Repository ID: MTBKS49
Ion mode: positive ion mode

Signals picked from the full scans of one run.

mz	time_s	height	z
398.897	44	2.6e2	-
702.781	44	2.4e2	1
128.018	44	2.2e2	-
400.896	44	2.1e2	-
216.946	44	1.8e2	-
399.899	44	1.3e2	-
415.873	44	1.3e2	-
243.010	44	1.2e2	-
670.821	44	1.1e2	-
654.828	44	1.1e2	-
546.829	44	1.0e2	-
604.781	44	1.8e2	-
718.761	44	1.5e2	-
114.988	44	1.3e2	-
130.965	44	1.0e2	-
336.835	46	1.4e3	-
338.837	46	3.8e2	-
322.860	47	4.2e2	-
404.821	47	2.4e2	-
494.739	47	1.9e2	-
490.782	47	1.8e2	-
236.901	47	1.8e2	-
290.838	47	3.3e3	-
122.921	47	1.3e3	-
212.839	47	4.5e2	-
380.758	47	4.0e2	-
716.604	47	3.5e2	-
488.781	47	3.3e2	-
800.571	47	2.5e2	-
930.529	47	1.6e2	-
916.550	47	1.4e2	-
1166.424	47	1.0e2	-
504.759	48	4.2e2	-
794.607	48	3.9e2	-
420.799	48	3.0e2	-
588.720	48	2.7e2	-
756.638	48	2.3e2	-
672.682	48	2.3e2	-
572.743	48	2.0e2	-
1052.468	48	2.0e2	-
656.706	48	1.8e2	-
506.757	48	1.7e2	-
924.556	48	1.7e2	-
1008.512	48	1.6e2	-
1136.430	48	1.6e2	-
1122.443	48	1.6e2	-
658.703	48	1.4e2	-
758.638	48	1.4e2	-
700.627	48	1.4e2	-
1206.401	48	1.2e2	-
994.531	48	1.2e2	-
1092.473	48	1.2e2	-
1298.373	48	1.2e2	1
1030.506	48	1.2e2	-
1140.431	48	1.2e2	-
1078.491	48	1.1e2	-
910.579	48	1.1e2	-
574.745	48	1.1e2	-
1126.443	48	1.1e2	-
1428.306	48	1.1e2	-
422.796	48	1.1e2	-
1368.352	48	1.0e2	-
1290.373	48	1.0e2	-
542.720	48	2.8e3	-
544.720	48	1.5e3	-
292.841	48	1.4e3	-
460.759	48	1.0e3	-
208.881	48	6.5e2	-
626.686	48	5.1e2	-
710.647	48	4.2e2	-
546.721	48	4.0e2	-
878.567	48	3.6e2	-
124.921	48	3.5e2	-
796.606	48	3.2e2	-
712.646	48	3.1e2	-
374.803	48	3.1e2	-
962.529	48	3.0e2	-
628.689	48	2.9e2	-
442.789	48	2.8e2	-
274.869	48	2.5e2	-
1046.485	48	2.5e2	-
964.529	48	2.4e2	-
1048.487	48	2.4e2	-
291.846	48	2.0e2	-
1132.452	48	1.9e2	1
946.547	48	1.6e2	-
1214.416	48	1.5e2	-
862.587	48	1.5e2	-
610.710	48	1.4e2	-
1300.374	48	1.4e2	-
1374.339	48	1.3e2	-
948.538	48	1.2e2	-
963.519	48	1.2e2	-
1176.430	48	1.2e2	-
1114.457	48	1.1e2	1
826.620	48	1.1e2	-
1124.450	48	1.1e2	-
1384.338	48	1.1e2	-
1040.496	48	1.0e2	-
208.972	49	1.6e2	-
1095.480	49	1.1e2	-
222.026	49	1.7e2	-
1083.470	49	1.1e2	-
1254.390	49	1.0e2	-
139.911	50	1.5e3	-
341.809	50	1.3e3	-
745.613	50	1.2e3	-
442.759	50	1.1e3	-
846.563	50	9.2e2	-
747.611	50	7.6e2	-
947.515	50	7.2e2	-
545.709	50	7.1e2	-
848.563	50	6.3e2	-
949.514	50	5.6e2	-
444.759	50	5.1e2	-
1048.467	50	5.0e2	1
343.809	50	4.4e2	-
1149.416	50	3.8e2	-
1250.374	50	2.8e2	-
648.661	50	2.5e2	-
729.639	50	2.5e2	-
808.601	50	2.1e2	-
850.566	50	1.9e2	-
909.551	50	1.8e2	-
1454.278	50	1.6e2	-
1032.501	50	1.5e2	-
547.708	50	1.5e2	-
590.720	50	1.5e2	-
1010.505	50	1.5e2	-
1452.268	50	1.4e2	-
893.576	50	1.3e2	-
933.542	50	1.3e2	-
731.640	50	1.3e2	-
1012.515	50	1.3e2	-
630.686	50	1.2e2	-
810.604	50	1.2e2	-
1113.451	50	1.1e2	-
1111.459	50	1.1e2	-
1236.396	50	1.0e2	1
644.661	50	1.7e3	-
543.709	50	1.3e3	-
646.661	50	9.2e2	-
606.699	50	3.1e2	-
1151.425	50	2.3e2	-
749.611	50	1.9e2	-
818.543	50	1.2e2	-
1353.336	50	1.2e2	-
1153.444	50	1.1e2	-
104.100	51	8.9e2	-
104.353	51	1.5e2	-
105.109	51	1.4e2	-
1052.485	51	1.2e2	-
414.741	51	1.2e2	-
130.046	51	3.8e2	1
148.057	51	3.5e2	1
515.691	52	1.7e2	-
383.069	55	5.9e2	-
263.010	55	5.4e2	1
482.023	55	3.2e2	-
715.862	55	2.3e2	-
365.097	55	1.5e2	-
600.899	55	1.3e2	-
816.812	55	1.1e2	-
683.928	55	1.1e2	-
717.862	55	1.1e2	-
499.946	55	5.3e2	1
543.123	55	4.4e2	1
614.907	55	3.5e2	1
516.970	55	2.2e2	-
649.887	55	1.4e2	-
513.956	56	2.4e3	1
517.958	56	1.3e2	-
497.982	56	1.1e2	-
990.955	56	1.0e2	-
346.040	56	2.2e2	-
177.040	56	1.1e2	-
277.026	57	2.6e2	-
308.084	57	6.8e2	1
783.085	57	1.4e2	1
118.085	57	1.2e2	-
462.001	58	1.7e2	-
913.045	58	1.4e2	-
745.128	58	1.1e2	-
856.078	58	1.0e2	-
396.044	59	1.9e3	1
476.001	59	1.2e3	1
358.091	59	8.4e2	-
196.041	59	8.2e2	1
968.969	59	5.4e2	1
585.101	59	3.3e2	1
954.961	59	2.2e2	1
951.000	59	2.0e2	1
966.966	59	1.8e2	-
834.080	59	1.7e2	1
988.964	59	1.7e2	1
818.103	59	1.6e2	-
952.984	59	1.5e2	-
490.166	59	1.3e2	-
360.089	59	1.2e2	-
935.013	59	1.2e2	1
244.087	59	1.1e2	-
233.998	59	1.1e2	-
836.084	59	3.4e2	1
116.069	59	2.1e2	-
972.970	59	1.8e2	-
146.061	59	1.7e2	-
834.089	59	1.7e2	-
491.966	59	1.3e2	-
935.021	59	1.2e2	1
493.967	60	2.7e2	1
230.985	62	1.2e2	-
233.965	70	1.5e2	-
322.963	70	1.3e2	1
277.968	70	1.3e2	-
231.971	70	2.9e2	-
324.964	71	5.8e2	1
229.963	71	1.4e2	-
396.982	71	1.0e2	-
236.950	71	1.7e2	-
141.017	74	1.1e2	-
366.974	74	1.1e2	-
177.039	75	2.0e2	-
141.957	75	2.4e2	1
479.952	78	3.6e2	-
118.084	78	2.5e2	1
481.949	78	1.8e2	-
477.951	78	1.5e2	-
182.028	78	1.2e2	-
101.965	81	1.3e2	1
186.973	83	1.5e2	1
309.088	86	4.3e2	-
140.994	86	1.5e2	-
308.079	87	2.0e3	-
310.082	87	2.4e2	-
143.957	87	3.8e2	-
179.046	87	1.9e2	-
291.967	88	1.1e2	-
186.980	88	1.1e2	-
289.975	89	2.1e2	1
186.977	91	1.1e2	-
685.994	93	1.3e2	-
254.987	94	4.3e2	-
491.967	95	3.6e2	1
411.003	95	2.8e2	1
396.046	95	1.6e2	-
476.001	95	1.2e2	1
493.967	96	1.1e3	1
358.092	96	3.6e2	1
968.970	96	2.6e2	1
497.965	96	1.7e2	1
178.033	96	1.3e2	-
639.025	96	1.1e2	1
196.042	96	4.9e2	1
414.013	96	1.7e2	-
146.061	96	1.6e2	-
251.963	96	1.2e2	-
228.964	100	2.1e2	-
256.971	101	4.0e2	-
215.955	101	2.4e2	1
169.973	101	1.0e2	-
326.963	101	1.5e2	-
254.985	103	5.0e2	-
213.960	103	5.0e2	-
211.961	103	1.5e2	1
184.983	105	2.5e2	-
186.969	105	1.6e2	-
332.127	107	2.5e2	1
101.021	109	2.3e2	1
292.976	110	1.6e2	-
254.979	110	1.1e2	-
289.969	111	1.8e2	-
182.079	111	1.5e2	1
215.975	111	6.1e2	-
217.966	111	3.6e2	-
171.988	111	3.4e2	-
213.972	111	1.8e2	-
173.984	111	1.5e2	-
407.992	111	1.4e2	-
507.980	117	2.2e2	1
507.984	118	2.1e2	1
132.099	119	4.3e2	1
186.968	123	1.8e2	-
142.006	130	2.9e2	-
145.953	130	1.9e2	-
538.119	135	1.3e2	1
146.061	137	3.4e2	1
247.985	140	1.3e2	-
226.066	140	3.2e2	-
210.071	141	1.7e2	-
193.000	142	1.7e2	-
113.963	143	1.2e2	-
186.966	147	1.4e2	-
166.081	149	8.2e2	-
120.078	149	5.3e2	1
167.088	149	1.3e2	-
240.046	150	1.3e2	-
197.041	150	3.4e2	1
518.973	151	1.6e2	1
385.100	151	5.2e2	1
520.976	151	4.7e2	1
517.968	151	1.8e2	-
146.058	152	3.7e2	-
223.051	152	3.3e2	-
220.114	158	2.2e2	-
192.139	167	2.6e2	-
536.019	167	2.3e2	1
238.089	167	1.2e2	-
246.972	175	1.1e2	-
287.996	175	1.1e2	-
186.966	178	1.3e2	-
158.960	179	1.8e2	-
117.959	179	1.7e2	-
485.112	180	8.7e2	-
487.112	180	1.8e2	-
188.067	188	5.2e2	1
205.094	188	3.2e2	-
445.053	192	1.2e2	-
278.028	192	1.1e2	-
467.070	199	1.5e2	1
252.103	199	9.3e2	1
414.154	199	8.9e2	1
550.031	199	8.4e2	1
202.122	199	6.3e2	1
234.094	199	3.1e2	1
548.031	199	3.0e2	1
470.078	199	1.6e2	-
381.134	199	1.4e2	-
310.022	199	1.1e2	-
504.981	200	6.9e2	1
207.055	200	4.6e2	1
369.106	200	3.0e2	1
130.063	201	5.3e2	1
508.976	201	1.2e2	-
502.980	201	1.1e2	-
186.966	205	1.3e2	-
757.213	210	4.4e2	1
140.992	210	1.0e2	-
186.968	215	1.4e2	-
427.115	217	5.3e2	-
461.052	217	3.1e2	-
458.045	217	2.5e2	-
507.059	217	2.4e2	1
867.185	217	2.4e2	-
422.159	217	2.3e2	-
703.131	217	2.2e2	-
231.025	217	2.2e2	2
459.052	217	1.4e2	-
454.052	217	1.4e2	1
463.049	217	1.1e2	-
186.965	218	1.1e2	-
741.215	221	7.6e3	1
595.157	221	2.6e3	1
433.104	221	1.5e3	1
797.135	221	5.2e2	1
769.170	221	3.8e2	2
1537.358	221	2.6e2	1
763.202	221	2.5e2	1
779.176	221	2.0e2	-
843.145	221	1.7e2	1
794.131	221	1.4e2	-
795.136	221	1.2e2	-
532.049	221	1.1e2	-
530.054	221	2.5e2	-
651.081	221	2.4e2	1
479.987	224	1.7e2	-
186.968	225	1.2e2	-
138.978	226	1.1e2	-
595.160	229	1.3e2	-
330.025	230	6.4e2	1
160.073	232	4.6e2	1
534.990	232	4.4e2	1
399.116	232	3.7e2	1
538.988	232	1.0e2	-
427.116	233	1.2e2	-
225.072	233	1.2e2	-
741.218	234	2.0e2	1
611.153	235	4.6e2	-
113.964	236	1.2e2	-
115.963	245	3.6e2	1
382.138	245	2.5e2	-
172.094	246	3.1e2	-
218.097	246	1.2e2	-
138.978	246	1.1e2	-
218.101	247	1.0e2	-
164.018	249	2.5e2	-
105.037	249	1.1e2	-
235.623	251	5.0e2	-
237.185	251	1.9e2	-
235.843	251	1.7e2	-
596.163	252	3.5e3	1
433.105	252	1.4e3	1
623.113	252	6.9e2	2
1245.239	252	5.7e2	1
697.087	252	3.6e2	1
648.072	252	2.4e2	1
489.025	252	2.2e2	1
651.078	252	1.4e2	1
1243.235	252	1.1e2	1
617.142	253	2.3e2	1
633.115	253	1.3e2	1
